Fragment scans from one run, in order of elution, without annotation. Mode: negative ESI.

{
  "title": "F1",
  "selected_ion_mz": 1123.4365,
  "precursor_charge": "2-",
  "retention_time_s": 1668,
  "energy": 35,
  "mz": [482.059,499.204,605.442,658.885,765.727,790.152,801.753,805.468,829.536,887.567,905.153,924.372,929.707,1006.591,1034.504,1061.622,1062.397,1078.219,1086.557,1087.239,1093.780,1104.568,1105.472,1106.524,1868.573,1907.333,1934.593,1950.435,1953.581,1955.392,1962.906,1966.371,1967.176,1983.010,1990.470,1993.162],
  "intensity": [6,6,12,6,8,5,6,6,8,6,5,6,5,7,8,10,16,21,23,6,11,76,100,8,5,6,10,15,27,5,6,12,12,5,12,5]
}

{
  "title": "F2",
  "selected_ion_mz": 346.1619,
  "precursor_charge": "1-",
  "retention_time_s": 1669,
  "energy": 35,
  "mz": [103.950,127.932,185.063,215.001,223.119,229.234,230.237,241.245,298.134,301.270,302.225,310.179,315.365,316.267,328.228],
  "intensity": [5,21,4,21,8,4,6,6,21,6,12,13,4,3,100]
}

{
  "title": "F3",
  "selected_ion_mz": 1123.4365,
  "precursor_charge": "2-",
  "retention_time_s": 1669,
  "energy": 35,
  "mz": [1105.515,1985.879,1991.449],
  "intensity": [3,100,22]
}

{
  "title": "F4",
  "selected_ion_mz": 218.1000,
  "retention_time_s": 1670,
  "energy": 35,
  "mz": [87.895,146.094,187.045,188.131],
  "intensity": [100,10,7,4]
}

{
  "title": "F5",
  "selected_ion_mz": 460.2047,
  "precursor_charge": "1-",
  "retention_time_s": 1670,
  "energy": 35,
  "mz": [281.201,330.314,415.269,416.351,441.470,442.228],
  "intensity": [4,2,7,6,12,100]
}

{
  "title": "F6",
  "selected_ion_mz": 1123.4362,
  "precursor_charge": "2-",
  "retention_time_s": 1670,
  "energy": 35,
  "mz": [464.546,602.397,605.618,615.082,619.594,771.538,826.314,845.073,865.401,975.659,1008.524,1013.725,1019.585,1051.482,1061.180,1074.646,1078.948,1083.224,1086.666,1093.548,1104.562,1105.368,1106.436,1853.409,1873.825,1923.406,1941.708,1942.886,1948.454,1965.862,1982.801,1983.818,1988.814,1992.693,1994.918,1997.828],
  "intensity": [15,9,10,17,8,8,8,8,11,12,7,10,8,14,14,9,32,13,23,9,91,81,23,8,9,14,8,12,11,8,100,22,10,11,16,12]
}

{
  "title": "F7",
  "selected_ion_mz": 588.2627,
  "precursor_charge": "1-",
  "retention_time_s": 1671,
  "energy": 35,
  "mz": [456.334,459.419,487.328,514.385,525.494,526.353,543.498,544.339,552.342,553.352,558.374,569.368,570.345,571.388],
  "intensity": [3,2,3,5,2,4,6,23,7,5,5,35,100,25]
}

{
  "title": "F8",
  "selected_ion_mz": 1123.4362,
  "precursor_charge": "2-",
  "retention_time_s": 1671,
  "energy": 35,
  "mz": [664.635,734.608,738.479,846.615,889.722,1005.478,1009.562,1037.758,1061.752,1079.692,1080.602,1088.169,1094.175,1105.436,1106.468,1107.626,1868.484,1898.396,1932.590,1941.848,1943.766,1969.424,1971.205,1986.052,1988.770,1996.842,1997.828,1998.614],
  "intensity": [4,2,5,4,2,2,3,3,2,3,4,15,18,40,43,5,3,3,2,6,4,3,100,5,3,5,6,5]
}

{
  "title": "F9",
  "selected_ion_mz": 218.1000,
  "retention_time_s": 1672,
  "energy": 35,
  "mz": [87.899,145.984,187.052,188.175],
  "intensity": [100,13,8,4]
}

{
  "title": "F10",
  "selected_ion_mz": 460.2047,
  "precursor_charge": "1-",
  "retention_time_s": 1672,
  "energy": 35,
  "mz": [281.169,330.272,415.299,416.315,441.424,442.253],
  "intensity": [4,3,8,8,14,100]
}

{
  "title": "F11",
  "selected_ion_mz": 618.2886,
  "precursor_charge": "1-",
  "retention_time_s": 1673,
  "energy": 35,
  "mz": [258.210,375.357,468.376,485.302,486.403,502.217,503.361,565.300,573.399,574.394,581.375,582.318,583.346,599.332,600.316,601.304],
  "intensity": [3,2,4,10,4,2,25,8,5,3,2,8,41,35,100,21]
}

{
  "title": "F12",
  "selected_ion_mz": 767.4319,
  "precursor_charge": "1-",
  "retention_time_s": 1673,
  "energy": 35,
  "mz": [423.333,464.386,505.292,533.487,551.494,602.481,661.970,663.436,680.564,704.967,705.594,719.435,723.487,737.516,749.392],
  "intensity": [15,4,2,14,22,5,2,2,60,3,54,10,4,10,100]
}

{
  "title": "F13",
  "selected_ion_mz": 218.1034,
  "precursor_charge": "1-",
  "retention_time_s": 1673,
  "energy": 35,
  "mz": [87.885,146.061,187.133,188.096],
  "intensity": [100,13,4,3]
}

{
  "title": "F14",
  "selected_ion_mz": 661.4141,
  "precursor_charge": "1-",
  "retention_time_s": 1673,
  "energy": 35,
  "mz": [434.299,435.346,512.242,532.330,599.336,617.355,625.249,626.399,631.444,643.291,644.341,652.175],
  "intensity": [2,4,4,2,3,7,4,3,2,100,4,3]
}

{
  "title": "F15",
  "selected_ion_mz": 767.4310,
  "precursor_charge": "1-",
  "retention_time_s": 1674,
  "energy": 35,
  "mz": [422.674,423.334,464.441,533.474,551.391,602.535,680.528,705.516,719.444,722.822,723.456,737.374,749.513],
  "intensity": [2,13,4,17,19,3,51,63,8,2,3,12,100]
}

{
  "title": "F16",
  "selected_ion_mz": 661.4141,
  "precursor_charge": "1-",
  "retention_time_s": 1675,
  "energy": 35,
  "mz": [434.349,435.330,512.323,532.384,599.339,617.265,625.328,626.415,631.227,643.308,644.426,651.912],
  "intensity": [3,4,2,4,5,10,9,4,2,100,3,3]
}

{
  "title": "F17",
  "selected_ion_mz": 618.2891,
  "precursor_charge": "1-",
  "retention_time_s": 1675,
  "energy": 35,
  "mz": [258.269,375.291,468.285,485.320,486.394,503.441,556.470,565.265,573.348,574.419,581.429,582.508,583.361,599.477,600.383,601.339],
  "intensity": [3,3,5,13,5,27,2,8,4,3,3,11,40,35,100,21]
}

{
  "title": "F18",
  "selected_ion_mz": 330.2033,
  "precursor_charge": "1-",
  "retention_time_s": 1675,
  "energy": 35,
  "mz": [229.212,230.211,286.205,287.226,300.181,301.201,313.265],
  "intensity": [7,3,100,70,2,7,2]
}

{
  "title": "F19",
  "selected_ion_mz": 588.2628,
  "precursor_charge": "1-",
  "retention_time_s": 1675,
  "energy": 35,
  "mz": [459.436,487.278,514.432,526.330,543.532,544.372,552.360,553.435,557.638,558.373,569.327,570.339,571.403],
  "intensity": [3,2,4,4,5,24,6,5,2,3,31,100,26]
}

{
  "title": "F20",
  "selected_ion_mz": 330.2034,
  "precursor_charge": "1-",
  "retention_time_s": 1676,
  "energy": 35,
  "mz": [229.266,286.200],
  "intensity": [5,100]
}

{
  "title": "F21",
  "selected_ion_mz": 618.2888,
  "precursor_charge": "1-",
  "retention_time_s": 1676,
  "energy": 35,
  "mz": [375.316,468.452,485.309,486.346,502.469,503.372,565.267,573.492,574.435,582.450,583.344,599.339,600.332,601.334],
  "intensity": [3,5,14,3,2,24,10,4,4,10,42,25,100,21]
}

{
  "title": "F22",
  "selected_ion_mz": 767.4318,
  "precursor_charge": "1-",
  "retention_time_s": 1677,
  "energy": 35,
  "mz": [423.381,464.417,533.487,551.544,602.441,680.531,705.465,719.522,723.509,731.291,737.576,749.369],
  "intensity": [16,2,15,24,2,51,60,7,3,3,7,100]
}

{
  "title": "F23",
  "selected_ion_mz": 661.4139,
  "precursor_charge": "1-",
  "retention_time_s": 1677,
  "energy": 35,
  "mz": [512.309,532.437,599.250,617.340,625.414,643.298,644.424],
  "intensity": [2,2,3,6,6,100,5]
}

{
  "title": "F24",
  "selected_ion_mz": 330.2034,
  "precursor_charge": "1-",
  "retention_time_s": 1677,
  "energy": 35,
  "mz": [229.181,230.259,286.266,287.221,300.163,301.233,313.167],
  "intensity": [8,3,100,71,2,8,3]
}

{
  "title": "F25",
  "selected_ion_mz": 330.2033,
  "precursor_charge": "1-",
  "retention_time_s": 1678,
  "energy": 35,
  "mz": [229.247,286.184],
  "intensity": [6,100]
}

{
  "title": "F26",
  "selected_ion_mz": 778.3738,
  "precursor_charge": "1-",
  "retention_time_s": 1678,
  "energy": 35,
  "mz": [585.371,628.575,629.454,647.486,660.432,673.448,690.338,691.435,704.460,716.382,734.416,748.457,759.915,760.544],
  "intensity": [19,5,12,10,5,4,9,19,16,4,100,18,6,19]
}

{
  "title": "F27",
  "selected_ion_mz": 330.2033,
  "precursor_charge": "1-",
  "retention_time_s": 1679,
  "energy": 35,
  "mz": [229.171,230.237,286.211,287.324,301.219,313.239],
  "intensity": [10,6,100,97,11,3]
}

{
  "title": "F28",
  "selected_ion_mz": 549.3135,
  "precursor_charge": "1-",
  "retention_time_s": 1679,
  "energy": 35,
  "mz": [218.976,244.758,251.243,271.287,275.212,279.220,286.246,317.157,330.236,418.321,434.204,435.359,436.837,443.401,444.318,459.448,460.907,462.243,482.946,485.247,486.295,487.417,489.371,501.561,502.366,503.107,504.241,505.332,513.311,514.387,519.353,520.268,531.067,532.069,540.043,540.840],
  "intensity": [4,2,3,2,6,5,7,3,100,3,6,6,4,3,4,7,2,4,2,5,5,4,3,4,7,9,6,17,8,4,38,9,90,35,11,10]
}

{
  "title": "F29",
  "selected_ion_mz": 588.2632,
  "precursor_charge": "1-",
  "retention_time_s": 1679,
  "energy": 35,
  "mz": [457.262,487.407,514.414,526.361,543.515,544.339,552.375,553.364,557.418,558.362,569.313,570.305,571.399],
  "intensity": [2,3,5,5,6,20,6,3,2,4,28,100,23]
}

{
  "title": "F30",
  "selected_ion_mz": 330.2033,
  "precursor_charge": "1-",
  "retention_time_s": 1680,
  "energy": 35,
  "mz": [229.266,286.195],
  "intensity": [7,100]
}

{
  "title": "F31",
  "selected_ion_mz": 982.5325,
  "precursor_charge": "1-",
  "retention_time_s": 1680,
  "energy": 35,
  "mz": [480.311,512.421,609.447,835.501,853.553,964.481],
  "intensity": [2,4,12,6,4,100]
}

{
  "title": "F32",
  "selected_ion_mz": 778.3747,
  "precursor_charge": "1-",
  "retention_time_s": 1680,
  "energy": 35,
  "mz": [585.334,628.495,629.451,647.482,660.544,673.479,690.353,691.377,704.490,716.508,734.356,735.323,748.443,759.580,760.441],
  "intensity": [22,7,14,12,4,5,11,19,21,7,100,3,24,4,18]
}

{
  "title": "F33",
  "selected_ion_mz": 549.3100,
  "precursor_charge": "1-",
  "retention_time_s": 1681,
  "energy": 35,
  "mz": [171.063,190.823,259.182,275.231,290.254,302.044,338.322,347.189,403.453,417.126,420.090,433.500,434.393,435.293,437.243,443.522,448.492,459.266,460.306,461.509,462.418,487.395,497.397,500.140,504.299,505.394,506.218,513.582,514.383,518.320,519.288,520.404,530.327,531.299,532.311,539.977],
  "intensity": [3,3,4,3,3,3,3,5,7,4,3,5,3,3,4,5,5,6,3,9,6,13,3,3,35,41,3,4,5,8,63,4,35,100,12,3]
}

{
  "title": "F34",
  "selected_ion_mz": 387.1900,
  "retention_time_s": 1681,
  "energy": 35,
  "mz": [126.979,128.041,145.049,238.109,241.156,256.171,258.182,342.351,343.307,354.377,357.170,369.220],
  "intensity": [3,11,5,8,26,26,3,2,8,2,25,100]
}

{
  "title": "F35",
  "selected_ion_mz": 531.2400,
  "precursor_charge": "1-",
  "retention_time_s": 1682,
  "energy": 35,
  "mz": [513.274],
  "intensity": [100]
}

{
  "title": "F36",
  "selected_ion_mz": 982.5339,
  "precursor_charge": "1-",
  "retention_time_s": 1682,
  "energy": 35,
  "mz": [480.273,512.337,609.355,835.538,853.577,964.462],
  "intensity": [2,4,12,5,3,100]
}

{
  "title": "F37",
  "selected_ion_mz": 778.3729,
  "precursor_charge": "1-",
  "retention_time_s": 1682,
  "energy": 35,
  "mz": [585.479,628.573,629.423,647.510,660.461,673.549,690.429,691.502,704.520,716.535,734.379,735.500,748.475,760.353],
  "intensity": [20,5,11,10,2,6,10,17,14,7,100,4,21,26]
}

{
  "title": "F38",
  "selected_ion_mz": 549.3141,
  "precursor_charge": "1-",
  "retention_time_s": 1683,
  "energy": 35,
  "mz": [222.066,237.923,273.030,275.172,293.259,340.894,346.416,377.185,398.912,403.302,419.398,420.413,421.411,434.373,435.492,448.465,459.148,461.331,462.219,465.018,485.266,487.209,488.424,489.397,502.330,504.408,505.409,513.313,514.382,515.200,517.601,519.310,530.700,531.311,532.369,540.179],
  "intensity": [5,6,5,8,4,5,3,4,5,12,4,5,4,7,3,5,5,6,11,4,5,6,4,7,7,28,73,11,16,6,6,97,38,100,22,16]
}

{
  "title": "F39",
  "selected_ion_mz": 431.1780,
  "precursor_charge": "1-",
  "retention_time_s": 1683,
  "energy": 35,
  "mz": [229.181,282.232,298.224,300.148,301.261,302.277,311.198,314.313,316.311,343.380,368.230,369.207,386.280,387.413,395.272,396.183,399.688,400.359,401.321,412.287,413.263,414.213],
  "intensity": [2,5,2,11,7,6,3,6,7,8,5,3,71,20,12,6,2,14,7,45,100,2]
}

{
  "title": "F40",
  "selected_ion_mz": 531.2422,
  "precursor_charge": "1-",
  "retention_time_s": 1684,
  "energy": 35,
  "mz": [513.266],
  "intensity": [100]
}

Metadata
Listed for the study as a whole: food metagenome, blank sample
MS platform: LTQ-FT (Thermo Fisher Scientific)
Sample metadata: organism: food metagenome; food: Natto
Dataset: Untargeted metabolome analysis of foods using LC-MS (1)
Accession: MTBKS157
